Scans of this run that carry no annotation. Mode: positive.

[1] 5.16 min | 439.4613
strong (>30%): 88.1132 352.3552 379.2884 439.4592
medium (5-30%): 84.0828 143.1512 228.1318 352.3802 379.1895 379.3200 379.3586 421.3416
weak (<5%): 102.1266 155.0378

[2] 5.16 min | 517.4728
strong (>30%): 517.4707
medium (5-30%): 444.3812
weak (<5%): 123.1171 378.3387 426.3730 482.3844

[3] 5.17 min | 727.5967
strong (>30%): 727.5992
medium (5-30%): 88.1126 216.1969 513.4058 544.4792 668.4665
weak (<5%): 184.0686 184.0767 313.1694 337.1114 337.2384 710.4941 721.5106

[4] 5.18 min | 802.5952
strong (>30%): 784.5803 802.5884
medium (5-30%): 184.0728

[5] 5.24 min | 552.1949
strong (>30%): 221.0866 266.9974 281.0510 341.0231 355.0704 371.1008 372.9926 386.9658 552.1960
medium (5-30%): 207.0267 223.0636 265.0215 281.0714 297.0790 370.9207 371.1234 429.0864 433.0522 445.0984 445.1183 445.1435

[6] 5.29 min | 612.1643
strong (>30%): 281.0509 297.0853 355.0692
medium (5-30%): 207.0315 223.0609 299.0599 371.1108 400.9822 595.1430
weak (<5%): 184.0769 266.9966

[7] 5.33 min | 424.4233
strong (>30%): 59.0633 239.1503 368.2359 407.3465 424.4258
medium (5-30%): 133.0842 149.0213 177.1137 325.2857 353.2037 353.2109 353.2191 368.2619 407.2806 407.3864
weak (<5%): 88.1123 89.0660 208.1677 221.1416

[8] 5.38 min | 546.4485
strong (>30%): 100.1130 487.2820
medium (5-30%): 83.0816 326.9682 429.0670 473.4105 486.3246 511.3284 529.3444 529.3867

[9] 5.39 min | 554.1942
strong (>30%): 357.0674 372.0996 373.1050 554.1909
medium (5-30%): 88.1096 102.1293 207.0396 223.0635 266.9973 281.0464 283.0463 298.0944 299.0885 343.0155 355.0696 356.0631 371.1040 386.9682 431.0867 432.9877 447.1132 501.4690 519.5074 537.4333
weak (<5%): 88.1170 100.1145 209.0431 268.9950 269.0135 282.0481 342.0145 355.0579 356.0791

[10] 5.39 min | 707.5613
strong (>30%): 707.5636
medium (5-30%): 494.5083 524.4909 524.5115 648.4962
weak (<5%): 59.0610 184.0767 354.3407 494.4888 518.5074 647.2489 648.4700

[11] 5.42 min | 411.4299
strong (>30%): 88.1137 394.3769 411.4270
medium (5-30%): 59.0644 84.0833 95.0892 102.1301 133.0680 149.0220 150.0246 151.0297 165.1659 232.2237 247.2428 310.1725 352.3601 352.3813 366.3708 369.3499 393.2559 393.3833 394.2404 394.2971
weak (<5%): 71.0882 95.0831 99.0838 113.1488 324.3648

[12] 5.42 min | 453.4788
strong (>30%): 88.1136 187.0365 435.3801
medium (5-30%): 59.0645 60.0813 101.1144 102.1301 187.0549 197.1561 215.1058 240.1395 255.1350 285.1015 313.1754 333.1321 341.1714 366.2236 366.2481 369.2444 393.3049 393.3567 393.3709 397.2374 417.3674 418.3510 425.3078 436.3747 451.9706
weak (<5%): 59.0699 98.9750 435.3571 435.4367

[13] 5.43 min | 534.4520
strong (>30%): 88.1132 534.4509
medium (5-30%): 143.1531 397.0485 517.2278
weak (<5%): 88.0767 143.1133 439.1183 475.2990

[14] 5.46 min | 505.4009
strong (>30%): 505.4009
medium (5-30%): 59.0626
weak (<5%): 59.0761 115.0833 167.0616 167.0721 179.0751 271.1146 393.1262 422.1975 427.3594 445.4012 470.3805 487.1757 487.3938

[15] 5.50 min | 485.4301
strong (>30%): 485.4363
medium (5-30%): 59.0633
weak (<5%): 412.2735

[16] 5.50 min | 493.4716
strong (>30%): 102.1286 493.4777
medium (5-30%): 103.1322 363.1666 364.1818 420.3679 476.3048
weak (<5%): 60.0829 307.1075 406.2317

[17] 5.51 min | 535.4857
strong (>30%): 88.1142 475.2942
medium (5-30%): 89.1159 176.1017 307.1137 363.1758 419.2423 475.3163 475.3856 476.2908 518.3163 533.7180
weak (<5%): 440.1295

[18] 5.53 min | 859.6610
strong (>30%): 859.6624
medium (5-30%): 184.0736 413.2669
weak (<5%): 283.0187 469.3298 577.5214 599.4888 625.5237 711.5555 801.5754 841.6538 856.9081

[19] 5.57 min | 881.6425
strong (>30%): 604.5430 881.6398
medium (5-30%): 603.5325 698.5770 698.6069 780.5501 822.5767
weak (<5%): 184.0675 603.2672 737.4874 796.5649 821.4981 822.5288 864.5532 864.5825

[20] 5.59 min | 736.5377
strong (>30%): 736.5290
medium (5-30%): 556.5208 574.5309 595.4721 649.4377
weak (<5%): 184.0706 282.2786 413.2683 536.4903 538.5085 547.4830 551.5087 554.5158 555.5150 556.5485 572.5377 573.5305 677.4475 677.4896 718.5746

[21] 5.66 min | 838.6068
strong (>30%): 780.5481
medium (5-30%): 184.0730 753.5300

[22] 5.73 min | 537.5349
strong (>30%): 537.5310
medium (5-30%): 59.0634 88.1136 140.1086 282.0594 505.4194 519.5134
weak (<5%): 84.0899 95.0468 100.1138 146.1570 161.1297 281.0482 327.0727 328.9784 442.1333 477.3175 478.3341 520.2465 520.4573 520.4831

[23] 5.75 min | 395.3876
strong (>30%): 350.3466
medium (5-30%): 97.1025 100.1158 152.0350 195.1175 197.1305 312.1597 337.3419 377.3748

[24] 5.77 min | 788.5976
strong (>30%): 184.0731 730.5350
medium (5-30%): 339.2914 577.5178
weak (<5%): 313.2724 647.5026

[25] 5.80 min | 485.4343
strong (>30%): 397.3072 485.4356
medium (5-30%): 59.0636 233.1557

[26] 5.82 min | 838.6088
strong (>30%): 780.5533
medium (5-30%): 184.0731 838.6022

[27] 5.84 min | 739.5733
strong (>30%): 739.5643
medium (5-30%): 556.5100 598.4911 680.4977
weak (<5%): 184.0727 312.2648 314.2779 413.2688 597.4760

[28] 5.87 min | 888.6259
strong (>30%): 830.5692 888.6185
medium (5-30%): 184.0733 628.5385
weak (<5%): 803.5404

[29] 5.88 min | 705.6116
strong (>30%): 184.0738 185.0772
medium (5-30%): 186.0779
weak (<5%): 687.5671

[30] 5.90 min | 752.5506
strong (>30%): 752.5517
medium (5-30%): 184.0745 611.4997 693.4479 703.5762 725.5571
weak (<5%): 125.0022 542.4896 547.4814 569.4489 569.4628 619.4834 666.4805 671.2501 717.5391 725.5980 726.5602 731.5350 750.1841

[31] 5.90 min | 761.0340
strong (>30%): 761.0373
medium (5-30%): 184.0751 478.3299 524.3216 703.5722
weak (<5%): 185.0771 280.2602 444.2155 502.5033 520.5109 520.5314 524.3569 525.3088 577.4595 597.4835 597.5065 609.9331 632.9094 632.9429 652.4468 682.4302 682.4504 686.2664

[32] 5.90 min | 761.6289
strong (>30%): 184.0728 703.5762

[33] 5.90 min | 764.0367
strong (>30%): 184.0743 623.5063 725.5607
medium (5-30%): 542.4865 542.5084 579.5371 597.4877 619.4626 619.5015 666.4745 726.5676 734.0491 743.4668 762.1030 764.0299
weak (<5%): 542.4713 620.4854 622.5041 666.5031 744.4553

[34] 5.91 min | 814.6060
strong (>30%): 756.5565
medium (5-30%): 184.0732 814.5980

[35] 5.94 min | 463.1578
strong (>30%): 342.0197 430.0909 446.1206
medium (5-30%): 147.0661 325.9860 341.0181
weak (<5%): 73.0496 148.0658 207.0325 208.0352

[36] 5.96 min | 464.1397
strong (>30%): 343.0170 431.0874 447.1192 464.1453
medium (5-30%): 147.0658 326.9834 341.0180 342.0191
weak (<5%): 149.0627 207.0329

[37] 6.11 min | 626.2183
strong (>30%): 281.0509 355.0697 371.1016 445.1203 626.2150
medium (5-30%): 207.0319 223.0638 266.9987 297.0832 341.0178 429.0895
weak (<5%): 519.1432

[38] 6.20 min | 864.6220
strong (>30%): 806.5682
medium (5-30%): 184.0734 864.6223

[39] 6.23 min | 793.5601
strong (>30%): 184.0735 624.5076 758.5696 780.5511 782.5677
medium (5-30%): 185.0766 478.3285 597.4841 621.4865 623.5042 645.4823 721.4831 745.4797 759.5611 759.5856 769.4724 781.5578 783.5785 791.0258
weak (<5%): 170.0588

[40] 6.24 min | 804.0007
strong (>30%): 184.0735 621.4847 745.4797 758.5698 782.5725 783.5737 784.5768
medium (5-30%): 599.5051 759.5727 801.9756
weak (<5%): 185.0768 785.5751

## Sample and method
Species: Mus musculus
Study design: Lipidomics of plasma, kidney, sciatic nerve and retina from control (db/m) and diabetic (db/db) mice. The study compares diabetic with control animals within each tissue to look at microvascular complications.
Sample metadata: genotype: db/m; enos background: +/+; material: plasma; health: control
Title: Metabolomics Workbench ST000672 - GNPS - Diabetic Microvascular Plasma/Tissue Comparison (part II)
